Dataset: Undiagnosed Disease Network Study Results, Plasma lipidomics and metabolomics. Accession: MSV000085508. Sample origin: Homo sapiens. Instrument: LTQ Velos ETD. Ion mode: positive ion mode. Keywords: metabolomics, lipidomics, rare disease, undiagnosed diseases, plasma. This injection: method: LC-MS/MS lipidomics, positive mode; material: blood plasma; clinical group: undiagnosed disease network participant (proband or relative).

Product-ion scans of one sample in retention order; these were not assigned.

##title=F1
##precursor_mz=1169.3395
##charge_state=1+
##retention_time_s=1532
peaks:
  mz: 772.8704, int: 306
  mz: 821.4617, int: 393
  mz: 912.4200, int: 461
  mz: 997.1017, int: 339
  mz: 1084.5792, int: 828
  mz: 1109.3552, int: 482
  mz: 1110.9005, int: 297
  mz: 1112.2277, int: 569
  mz: 1150.8605, int: 999
  mz: 1151.4818, int: 331

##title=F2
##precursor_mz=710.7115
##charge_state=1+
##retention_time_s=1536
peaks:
  mz: 411.3414, int: 305
  mz: 437.3893, int: 551
  mz: 439.4210, int: 194
  mz: 465.4313, int: 231
  mz: 523.5469, int: 999
  mz: 551.6373, int: 255
  mz: 605.6715, int: 295
  mz: 652.6820, int: 220
  mz: 692.8052, int: 215
  mz: 710.7120, int: 815

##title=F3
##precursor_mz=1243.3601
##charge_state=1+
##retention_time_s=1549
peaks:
  mz: 837.7249, int: 299
  mz: 881.7202, int: 153
  mz: 896.4702, int: 431
  mz: 1159.2603, int: 422
  mz: 1184.0344, int: 339
  mz: 1184.9762, int: 244
  mz: 1186.0248, int: 415
  mz: 1192.8955, int: 201
  mz: 1226.1327, int: 804
  mz: 1227.0521, int: 999

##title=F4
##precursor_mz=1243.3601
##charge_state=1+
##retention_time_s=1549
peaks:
  mz: 921.8259, int: 154
  mz: 922.9140, int: 153
  mz: 1041.9246, int: 89
  mz: 1076.8441, int: 94
  mz: 1158.8594, int: 89
  mz: 1181.6888, int: 102
  mz: 1182.8131, int: 200
  mz: 1184.9478, int: 150
  mz: 1225.0898, int: 999
  mz: 1226.0953, int: 783

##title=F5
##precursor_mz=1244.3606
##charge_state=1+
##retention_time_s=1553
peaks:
  mz: 896.9880, int: 629
  mz: 923.7621, int: 428
  mz: 984.8145, int: 475
  mz: 1054.9282, int: 493
  mz: 1060.1157, int: 677
  mz: 1162.0430, int: 572
  mz: 1186.7153, int: 907
  mz: 1189.0144, int: 564
  mz: 1224.9819, int: 711
  mz: 1228.1172, int: 999

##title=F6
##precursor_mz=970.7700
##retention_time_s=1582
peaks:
  mz: 623.4998, int: 247
  mz: 624.4686, int: 631
  mz: 625.4879, int: 609
  mz: 647.4779, int: 142
  mz: 648.4885, int: 455
  mz: 649.4689, int: 577
  mz: 650.4957, int: 184
  mz: 651.5041, int: 187
  mz: 673.5235, int: 134
  mz: 953.7122, int: 999

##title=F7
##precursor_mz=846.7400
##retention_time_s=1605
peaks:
  mz: 547.4716, int: 123
  mz: 548.4843, int: 292
  mz: 549.4708, int: 294
  mz: 575.4571, int: 57
  mz: 599.5152, int: 56
  mz: 600.5012, int: 204
  mz: 601.4854, int: 280
  mz: 811.6683, int: 72
  mz: 828.9337, int: 65
  mz: 829.7136, int: 999

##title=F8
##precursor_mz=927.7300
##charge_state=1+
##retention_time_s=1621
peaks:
  mz: 597.5164, int: 555
  mz: 598.4929, int: 938
  mz: 621.4832, int: 271
  mz: 622.4738, int: 320
  mz: 645.4954, int: 319
  mz: 646.5139, int: 436
  mz: 647.4928, int: 383
  mz: 669.5112, int: 348
  mz: 670.5083, int: 999
  mz: 671.4924, int: 230

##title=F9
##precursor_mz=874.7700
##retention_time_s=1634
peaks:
  mz: 574.5120, int: 162
  mz: 575.5130, int: 267
  mz: 576.4980, int: 362
  mz: 577.4995, int: 374
  mz: 600.5080, int: 213
  mz: 601.5154, int: 255
  mz: 602.5267, int: 167
  mz: 603.5134, int: 170
  mz: 856.9478, int: 181
  mz: 857.7723, int: 999

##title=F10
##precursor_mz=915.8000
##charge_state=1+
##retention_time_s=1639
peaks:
  mz: 585.5615, int: 32
  mz: 599.4816, int: 55
  mz: 611.6066, int: 111
  mz: 623.5568, int: 33
  mz: 633.5247, int: 71
  mz: 635.6139, int: 76
  mz: 647.6011, int: 61
  mz: 659.5807, int: 72
  mz: 660.6002, int: 38
  mz: 915.8101, int: 999

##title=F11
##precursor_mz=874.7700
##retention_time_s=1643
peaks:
  mz: 574.5839, int: 91
  mz: 575.5924, int: 151
  mz: 576.5791, int: 205
  mz: 577.5739, int: 250
  mz: 578.6168, int: 116
  mz: 579.6835, int: 115
  mz: 600.6160, int: 231
  mz: 601.5820, int: 284
  mz: 839.8692, int: 96
  mz: 857.8561, int: 999

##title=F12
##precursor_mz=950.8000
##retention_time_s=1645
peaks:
  mz: 601.5490, int: 82
  mz: 602.5956, int: 132
  mz: 603.5780, int: 484
  mz: 604.5698, int: 999
  mz: 605.5477, int: 628
  mz: 649.5669, int: 84
  mz: 650.5864, int: 174
  mz: 651.6166, int: 170
  mz: 932.8539, int: 227
  mz: 933.8246, int: 619

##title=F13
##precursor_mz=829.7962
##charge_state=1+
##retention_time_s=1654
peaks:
  mz: 95.0853, int: 69
  mz: 109.1009, int: 43
  mz: 123.1168, int: 31
  mz: 135.1168, int: 23
  mz: 225.2212, int: 101
  mz: 254.2852, int: 20
  mz: 272.2961, int: 75
  mz: 299.2581, int: 26
  mz: 523.4719, int: 440
  mz: 570.5465, int: 999

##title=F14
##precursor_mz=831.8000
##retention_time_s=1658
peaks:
  mz: 225.2211, int: 67
  mz: 226.2246, int: 38
  mz: 272.2973, int: 39
  mz: 273.2991, int: 42
  mz: 523.4726, int: 127
  mz: 524.4748, int: 375
  mz: 525.4779, int: 380
  mz: 570.5464, int: 217
  mz: 571.5507, int: 819
  mz: 572.5533, int: 999

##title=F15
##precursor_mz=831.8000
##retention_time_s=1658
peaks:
  mz: 523.4828, int: 111
  mz: 524.4962, int: 355
  mz: 525.4772, int: 359
  mz: 549.5689, int: 14
  mz: 570.5706, int: 236
  mz: 571.5869, int: 863
  mz: 572.5396, int: 999
  mz: 575.4617, int: 23
  mz: 813.8454, int: 12
  mz: 814.7682, int: 97

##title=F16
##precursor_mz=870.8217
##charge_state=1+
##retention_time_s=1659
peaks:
  mz: 573.5729, int: 132
  mz: 575.5853, int: 242
  mz: 597.5540, int: 249
  mz: 599.4843, int: 303
  mz: 600.5677, int: 333
  mz: 614.5917, int: 213
  mz: 627.3905, int: 133
  mz: 852.9766, int: 362
  mz: 853.8077, int: 999
  mz: 870.8163, int: 891

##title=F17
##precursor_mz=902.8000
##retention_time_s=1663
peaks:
  mz: 601.5747, int: 252
  mz: 602.5560, int: 876
  mz: 603.5443, int: 999
  mz: 604.5441, int: 380
  mz: 605.5316, int: 375
  mz: 628.5670, int: 27
  mz: 629.5172, int: 30
  mz: 867.8964, int: 98
  mz: 884.8285, int: 104
  mz: 885.8140, int: 948

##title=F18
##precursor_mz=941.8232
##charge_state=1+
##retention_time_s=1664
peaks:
  mz: 591.7167, int: 72
  mz: 613.5696, int: 75
  mz: 654.6544, int: 80
  mz: 671.6228, int: 117
  mz: 685.7166, int: 67
  mz: 880.8010, int: 77
  mz: 881.9316, int: 359
  mz: 923.9099, int: 591
  mz: 924.9199, int: 410
  mz: 941.8164, int: 999

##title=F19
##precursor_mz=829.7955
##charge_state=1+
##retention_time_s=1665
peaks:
  mz: 95.0852, int: 75
  mz: 109.1008, int: 50
  mz: 121.1008, int: 21
  mz: 123.1166, int: 35
  mz: 135.1167, int: 30
  mz: 225.2212, int: 103
  mz: 272.2963, int: 75
  mz: 299.2572, int: 25
  mz: 523.4716, int: 480
  mz: 570.5463, int: 999

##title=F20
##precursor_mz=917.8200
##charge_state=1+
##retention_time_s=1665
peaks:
  mz: 575.4523, int: 479
  mz: 578.8152, int: 409
  mz: 613.5038, int: 663
  mz: 614.6295, int: 525
  mz: 625.5326, int: 248
  mz: 635.5806, int: 999
  mz: 636.7676, int: 309
  mz: 647.5411, int: 788
  mz: 648.5646, int: 228
  mz: 900.1282, int: 749

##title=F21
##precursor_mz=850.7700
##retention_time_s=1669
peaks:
  mz: 550.5537, int: 126
  mz: 551.5863, int: 366
  mz: 552.5916, int: 654
  mz: 553.5747, int: 697
  mz: 575.6141, int: 211
  mz: 576.5895, int: 796
  mz: 577.5631, int: 999
  mz: 578.5756, int: 119
  mz: 579.5792, int: 125
  mz: 833.7729, int: 136

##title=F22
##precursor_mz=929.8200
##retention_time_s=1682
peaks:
  mz: 605.6290, int: 187
  mz: 606.6281, int: 492
  mz: 607.6061, int: 770
  mz: 608.5743, int: 533
  mz: 627.5687, int: 177
  mz: 628.5507, int: 224
  mz: 629.5533, int: 187
  mz: 630.5732, int: 149
  mz: 911.9213, int: 139
  mz: 912.8499, int: 999

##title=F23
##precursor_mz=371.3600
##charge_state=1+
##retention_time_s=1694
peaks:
  mz: 136.0550, int: 546
  mz: 162.1004, int: 686
  mz: 190.0881, int: 524
  mz: 234.2760, int: 563
  mz: 235.2036, int: 527
  mz: 244.1888, int: 999
  mz: 245.1914, int: 686
  mz: 259.1781, int: 626
  mz: 288.2269, int: 577
  mz: 289.2330, int: 629

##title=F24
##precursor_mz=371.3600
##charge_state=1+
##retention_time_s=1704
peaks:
  mz: 204.1955, int: 361
  mz: 216.1992, int: 432
  mz: 230.2203, int: 381
  mz: 243.2379, int: 422
  mz: 244.2416, int: 999
  mz: 258.2996, int: 610
  mz: 259.2666, int: 414
  mz: 260.2706, int: 686
  mz: 274.2887, int: 466
  mz: 288.2885, int: 522

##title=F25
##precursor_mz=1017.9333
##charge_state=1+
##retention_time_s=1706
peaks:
  mz: 243.1922, int: 28
  mz: 369.3198, int: 999
  mz: 493.4611, int: 76
  mz: 565.5515, int: 68
  mz: 647.5975, int: 260
  mz: 649.5877, int: 566
  mz: 661.5790, int: 24
  mz: 687.7006, int: 20
  mz: 729.6937, int: 37
  mz: 737.6606, int: 49

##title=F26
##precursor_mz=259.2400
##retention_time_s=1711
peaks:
  mz: 95.1294, int: 226
  mz: 119.1539, int: 182
  mz: 133.1176, int: 501
  mz: 147.1239, int: 870
  mz: 149.0733, int: 341
  mz: 161.1388, int: 346
  mz: 163.1488, int: 320
  mz: 175.1772, int: 439
  mz: 189.1595, int: 500
  mz: 203.2127, int: 999

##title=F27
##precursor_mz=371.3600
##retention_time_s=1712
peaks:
  mz: 162.0921, int: 602
  mz: 190.1548, int: 516
  mz: 234.2110, int: 649
  mz: 244.2486, int: 999
  mz: 245.1993, int: 771
  mz: 258.2007, int: 622
  mz: 259.2262, int: 555
  mz: 260.2472, int: 591
  mz: 288.2937, int: 682
  mz: 289.2953, int: 774

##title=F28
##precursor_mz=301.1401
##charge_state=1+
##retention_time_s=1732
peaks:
  mz: 133.1739, int: 165
  mz: 149.1792, int: 262
  mz: 155.0727, int: 174
  mz: 189.1566, int: 144
  mz: 214.2144, int: 274
  mz: 218.9539, int: 222
  mz: 227.1205, int: 153
  mz: 245.0740, int: 448
  mz: 259.1250, int: 184
  mz: 283.0960, int: 999

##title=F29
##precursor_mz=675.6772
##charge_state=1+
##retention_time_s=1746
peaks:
  mz: 148.1198, int: 80
  mz: 162.1355, int: 82
  mz: 175.1481, int: 81
  mz: 305.2447, int: 673
  mz: 306.2483, int: 999
  mz: 307.2511, int: 325
  mz: 370.3531, int: 316
  mz: 371.3575, int: 160
  mz: 641.4033, int: 83
  mz: 664.0622, int: 92

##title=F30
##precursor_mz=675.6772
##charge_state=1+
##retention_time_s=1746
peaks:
  mz: 305.2484, int: 732
  mz: 306.2391, int: 999
  mz: 307.2283, int: 310
  mz: 369.3331, int: 295
  mz: 370.4240, int: 52
  mz: 371.3753, int: 50
  mz: 657.7559, int: 10
  mz: 658.6770, int: 21
